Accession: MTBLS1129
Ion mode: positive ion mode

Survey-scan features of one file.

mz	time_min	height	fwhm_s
232.930	0.07	7.2e3	12
185.114	0.08	7.6e3	2
218.154	0.11	1.9e4	10
129.980	0.13	4.4e3	5
274.968	0.13	3.6e3	3
325.919	0.14	4.2e3	10
216.086	0.15	3.5e3	5
236.942	0.15	3.4e3	5
220.166	0.16	4.6e3	3
241.979	0.17	5.0e3	3
307.908	0.18	4.6e3	12
216.089	0.20	3.5e3	4
218.151	0.21	1.7e4	5
220.169	0.23	4.4e3	5
241.979	0.24	4.4e3	3
185.023	0.24	7.2e3	4
237.077	0.24	3.9e3	4
272.936	0.25	5.8e3	10
307.908	0.26	4.0e3	2
139.988	0.26	2.3e4	2
98.962	0.26	5.7e3	2
295.123	0.27	1.5e4	2
305.150	0.27	6.6e3	2
259.143	0.27	4.7e3	2
265.146	0.28	3.9e3	2
129.138	0.29	1.6e4	2
112.111	0.29	1.1e4	3
146.166	0.29	9.0e3	2
215.224	0.30	1.3e4	2
274.968	0.30	6.0e3	5
218.587	0.30	5.9e3	2
206.621	0.30	2.3e4	2
169.046	0.30	2.0e4	1
301.039	0.30	1.7e4	1
178.120	0.30	8.0e3	2
168.566	0.30	7.6e3	2
216.953	0.30	7.4e3	2
195.089	0.30	6.7e3	2
256.954	0.30	4.6e3	3
186.036	0.30	4.6e3	1
324.169	0.30	3.5e3	2
239.969	0.31	2.3e4	2
82.014	0.31	2.1e4	2
198.941	0.31	1.8e4	2
225.991	0.31	1.7e4	2
255.942	0.31	1.5e4	2
146.031	0.31	1.4e4	2
262.010	0.31	1.2e4	2
341.195	0.31	1.2e4	3
323.094	0.31	9.1e3	2
182.093	0.31	8.8e3	2
210.596	0.31	7.5e3	2
126.998	0.31	6.7e3	1
168.025	0.31	6.4e3	2
125.038	0.31	6.3e3	2
300.078	0.31	6.3e3	1
244.168	0.31	5.3e3	2
73.532	0.31	4.4e3	2
412.235	0.31	4.3e3	2
186.636	0.31	4.3e3	2
239.035	0.31	3.7e3	2
216.634	0.31	3.5e3	2
109.076	0.31	1.3e4	2
126.102	0.31	1.0e4	2
398.218	0.31	9.3e3	2
299.045	0.31	9.0e3	1
213.099	0.31	4.9e3	2
372.266	0.31	4.6e3	2
84.080	0.32	1.9e4	1
185.114	0.32	5.1e3	2
317.055	0.32	4.0e3	1
427.156	0.32	2.4e4	1
405.000	0.32	2.2e4	1
169.096	0.32	1.8e4	1
525.000	0.32	1.6e4	1
443.130	0.32	1.6e4	1
373.047	0.32	1.4e4	1
272.946	0.32	1.3e4	1
321.037	0.32	1.2e4	1
540.976	0.32	1.2e4	1
457.013	0.32	1.0e4	1
420.975	0.32	7.6e3	1
592.986	0.32	6.4e3	1
472.985	0.32	6.4e3	1
356.910	0.32	5.8e3	1
608.964	0.32	5.5e3	1
337.010	0.32	5.2e3	1
458.158	0.32	4.6e3	1
479.005	0.33	2.2e4	1
531.022	0.33	2.2e4	1
320.872	0.33	2.0e4	2
494.981	0.33	1.9e4	2
440.874	0.33	1.6e4	2
424.898	0.33	1.6e4	1
614.981	0.33	1.3e4	1
630.955	0.33	1.2e4	1
456.849	0.33	8.4e3	2
508.864	0.33	8.4e3	1
644.840	0.33	8.2e3	1
411.016	0.33	8.0e3	1
209.050	0.33	7.7e3	1
345.028	0.33	6.8e3	1
361.002	0.33	6.7e3	1
576.851	0.33	6.4e3	1
492.888	0.33	6.4e3	2
178.058	0.33	6.2e3	2
750.956	0.33	6.0e3	1
524.837	0.33	6.0e3	1
647.096	0.33	6.0e3	1
189.161	0.33	5.6e3	2
712.828	0.33	5.6e3	1
560.877	0.33	5.5e3	1
372.886	0.33	5.1e3	2
592.826	0.33	5.1e3	1
728.804	0.33	4.9e3	1
564.969	0.33	4.1e3	2
336.020	0.33	4.0e3	1
696.857	0.33	4.0e3	1
459.104	0.33	3.7e3	1
322.872	0.33	3.5e3	2
206.887	0.33	2.3e4	1
200.042	0.33	2.3e4	2
326.890	0.33	2.3e4	1
494.816	0.33	2.2e4	1
106.950	0.33	2.2e4	1
886.771	0.33	2.0e4	1
464.866	0.33	1.6e4	1
480.840	0.33	1.6e4	1
786.835	0.33	1.6e4	1
766.770	0.33	1.4e4	1
498.906	0.33	1.4e4	1
578.941	0.33	1.4e4	1
566.894	0.33	1.3e4	1
834.758	0.33	1.3e4	1
310.915	0.33	1.3e4	1
630.792	0.33	1.3e4	1
698.782	0.33	1.3e4	1
854.825	0.33	1.2e4	1
562.807	0.33	1.2e4	1
954.756	0.33	1.2e4	1
124.922	0.33	1.0e4	1
634.881	0.33	8.5e3	1
351.993	0.33	8.3e3	1
355.061	0.33	8.2e3	2
702.871	0.33	8.0e3	1
412.851	0.33	7.6e3	1
575.000	0.33	7.6e3	1
448.893	0.33	7.3e3	1
532.855	0.33	7.3e3	1
374.977	0.33	7.2e3	1
90.976	0.33	7.0e3	2
548.828	0.33	6.8e3	1
336.845	0.33	6.8e3	1
510.951	0.33	6.4e3	1
600.845	0.33	6.2e3	1
752.793	0.33	5.4e3	1
555.956	0.33	5.3e3	1
380.905	0.33	5.2e3	2
646.930	0.33	4.8e3	1
571.933	0.33	4.4e3	1
850.892	0.33	4.2e3	1
387.009	0.34	1.1e4	1
197.102	0.34	9.2e3	2
179.092	0.34	6.8e3	2
207.973	0.34	2.2e4	1
239.921	0.34	1.7e4	1
228.038	0.34	1.4e4	1
165.988	0.34	1.1e4	1
213.076	0.34	8.0e3	2
150.014	0.34	7.1e3	1
177.024	0.34	5.5e3	1
180.904	0.35	1.3e4	2
164.930	0.35	1.1e4	2
196.878	0.35	7.6e3	2
175.255	0.35	2.0e4	1
110.071	0.35	1.8e4	1
169.985	0.35	1.8e4	1
304.166	0.35	1.4e4	2
169.058	0.35	1.4e4	1
353.056	0.35	9.4e3	1
151.048	0.35	9.3e3	2
185.959	0.35	7.2e3	2
332.991	0.35	6.3e3	3
333.182	0.35	6.2e3	2
348.963	0.35	5.2e3	1
289.948	0.35	4.5e3	2
162.958	0.35	4.1e3	1
137.071	0.35	4.0e3	2
192.026	0.36	1.1e4	2
152.033	0.36	9.3e3	2
290.967	0.36	8.4e3	2
326.017	0.36	7.8e3	2
305.004	0.36	7.5e3	2
291.133	0.36	6.4e3	2
320.977	0.36	5.8e3	2
124.999	0.36	5.3e3	1
341.987	0.36	3.7e3	1
344.034	0.36	3.6e3	2
381.082	0.36	2.4e4	2
241.032	0.36	1.5e4	2
84.044	0.36	1.1e4	2
159.077	0.36	8.3e3	2
257.003	0.36	8.0e3	3
221.187	0.36	8.0e3	1
298.995	0.36	5.3e3	2
195.004	0.36	4.9e3	3
235.021	0.36	4.4e3	2
324.049	0.37	6.0e3	2
97.028	0.37	3.6e3	2
261.038	0.37	3.5e3	2
112.999	0.37	1.2e4	2
114.065	0.37	6.5e3	2
647.121	0.37	5.6e3	1
354.081	0.37	3.8e3	2
90.055	0.38	2.5e4	2
332.100	0.38	2.2e4	2
465.052	0.38	1.9e4	2
146.118	0.38	1.5e4	2
487.036	0.38	6.0e3	1
641.104	0.38	5.1e3	2
527.399	0.38	4.6e3	1
274.093	0.38	1.4e4	3
298.054	0.38	7.9e3	2
329.197	0.38	6.9e3	2
809.175	0.38	3.8e3	2
369.253	0.38	3.7e3	2
308.094	0.38	3.7e3	3
345.217	0.39	1.7e4	2
259.137	0.39	1.6e4	2
851.272	0.39	8.4e3	2
343.212	0.39	7.6e3	2
542.371	0.39	6.8e3	1
546.303	0.39	6.7e3	2
803.158	0.39	4.3e3	2
233.027	0.39	3.8e3	5
417.250	0.39	3.5e3	3
277.107	0.40	2.2e4	2
247.044	0.40	1.6e4	2
231.141	0.40	1.0e4	2
348.072	0.40	1.0e4	3
112.051	0.40	8.8e3	2
188.128	0.40	8.6e3	2
363.190	0.40	8.0e3	1
346.040	0.40	7.9e3	3
272.173	0.40	7.4e3	2
353.095	0.40	7.2e3	7
483.257	0.40	6.4e3	2
324.059	0.40	6.4e3	2
430.239	0.40	6.3e3	2
539.249	0.40	6.0e3	1
314.084	0.40	6.0e3	2
484.120	0.40	5.4e3	1
397.221	0.40	5.2e3	2
445.284	0.40	5.2e3	2
299.087	0.40	5.0e3	1
375.227	0.40	4.2e3	2
326.186	0.40	4.2e3	1
431.246	0.40	4.1e3	2
555.223	0.40	3.8e3	2
229.121	0.40	3.8e3	1
228.978	0.40	3.7e3	3
407.217	0.40	3.6e3	2
363.699	0.40	3.5e3	2
499.235	0.40	3.5e3	2
136.062	0.40	3.5e3	2
373.224	0.40	3.4e3	1
125.071	0.40	1.2e4	2
416.240	0.40	5.6e3	2
273.657	0.40	4.9e3	2
271.158	0.40	3.5e3	3
192.160	0.41	1.3e4	2
405.212	0.41	9.9e3	3
316.998	0.41	8.0e3	7
223.965	0.41	4.5e3	3
176.123	0.41	4.1e3	6
193.931	0.42	5.1e3	8
249.046	0.42	4.1e3	8
272.068	0.42	3.5e3	6
265.026	0.43	2.1e4	7
131.930	0.43	3.9e3	12
204.999	0.43	3.7e3	8
161.981	0.43	5.9e3	8
185.115	0.43	3.9e3	5
236.073	0.44	2.0e4	7
218.154	0.44	7.8e3	5
172.957	0.44	4.7e3	5
136.932	0.44	1.8e4	9
130.527	0.44	6.3e3	8
179.991	0.45	3.6e3	8
195.969	0.45	1.5e4	9
139.532	0.45	5.8e3	8
218.983	0.46	9.8e3	6
156.042	0.49	6.4e3	7
172.957	0.50	3.6e3	3
112.978	0.51	4.0e3	7
165.048	0.51	3.5e3	5
151.036	0.51	4.8e3	9
123.040	0.51	4.7e3	7
255.945	0.51	4.2e3	6
159.968	0.52	5.9e3	5
160.987	0.52	5.4e3	5
139.989	0.52	3.7e3	8
112.007	0.52	3.4e3	6
88.953	0.52	2.5e4	2
141.001	0.52	1.8e4	4
273.958	0.52	1.4e4	2
77.039	0.52	1.4e4	1
131.087	0.52	1.3e4	2
88.022	0.52	9.1e3	1
125.070	0.53	1.5e4	2
160.132	0.53	6.6e3	3
202.038	0.53	9.5e3	3
259.134	0.54	1.9e4	2
113.033	0.54	1.2e4	1
515.145	0.54	1.1e4	2
517.262	0.54	7.9e3	2
266.073	0.54	7.6e3	1
235.012	0.54	5.3e3	3
186.112	0.54	5.0e3	2
196.983	0.54	4.7e3	1
484.116	0.54	4.0e3	1
112.050	0.55	1.5e4	2
226.961	0.55	1.7e4	2
203.047	0.55	1.4e4	3
192.159	0.55	1.1e4	2
596.170	0.55	6.7e3	3
139.018	0.55	6.3e3	7
174.001	0.55	6.1e3	2
316.989	0.55	6.0e3	3
324.058	0.55	5.8e3	3
160.017	0.55	4.5e3	1
180.542	0.55	4.3e3	3
362.007	0.55	4.2e3	3
346.038	0.55	4.1e3	2
244.971	0.55	4.0e3	2
346.997	0.56	2.4e4	2
152.001	0.56	2.2e4	3
201.007	0.56	2.0e4	2
226.958	0.56	1.9e4	2
265.023	0.56	1.9e4	8
110.974	0.56	1.8e4	3
136.023	0.56	1.3e4	2
309.049	0.56	1.2e4	2
119.018	0.56	1.0e4	2
234.028	0.56	6.8e3	2
183.007	0.56	6.8e3	2
154.035	0.56	5.9e3	2
248.062	0.56	5.2e3	3
191.982	0.56	5.1e3	3
365.006	0.56	4.8e3	2
459.009	0.56	4.7e3	2
267.979	0.56	4.1e3	2
249.042	0.56	4.0e3	3
211.036	0.56	3.8e3	2
146.995	0.56	3.7e3	2
353.012	0.56	3.5e3	1
354.938	0.56	3.5e3	3
110.009	0.56	2.4e4	10
302.969	0.56	1.2e4	3
158.506	0.56	8.2e3	2
393.001	0.56	7.8e3	2
167.509	0.56	7.3e3	3
247.057	0.56	5.3e3	2
206.032	0.56	5.2e3	3
260.043	0.56	4.3e3	2
230.001	0.56	3.9e3	2
320.978	0.57	4.2e3	2
290.133	0.57	3.8e3	3
96.043	0.58	3.7e3	2
258.943	0.59	6.7e3	3
360.222	0.59	7.5e3	3
231.138	0.60	1.7e4	3
461.271	0.60	1.6e4	3
193.002	0.60	1.6e4	5
408.999	0.60	6.0e3	2
237.989	0.61	1.9e4	3
205.018	0.61	1.7e4	3
272.967	0.61	1.2e4	3
357.036	0.61	1.1e4	2
374.024	0.61	1.1e4	2
295.063	0.61	1.0e4	3
108.513	0.61	6.7e3	3
311.032	0.61	6.0e3	2
137.889	0.61	5.8e3	1
120.019	0.61	4.7e3	3
117.518	0.61	9.3e3	3
239.006	0.61	6.1e3	3
203.035	0.64	3.6e3	4
128.951	0.65	1.6e4	333
229.152	0.65	6.3e3	4
363.697	0.65	4.9e3	4
273.955	0.65	5.3e3	7
136.506	0.65	3.5e3	4
203.049	0.66	4.2e3	4
405.207	0.68	1.5e4	3
273.038	0.69	4.6e3	3
282.119	0.69	4.3e3	3
236.992	0.70	2.1e4	3
130.049	0.70	1.6e4	4
136.014	0.70	1.2e4	3
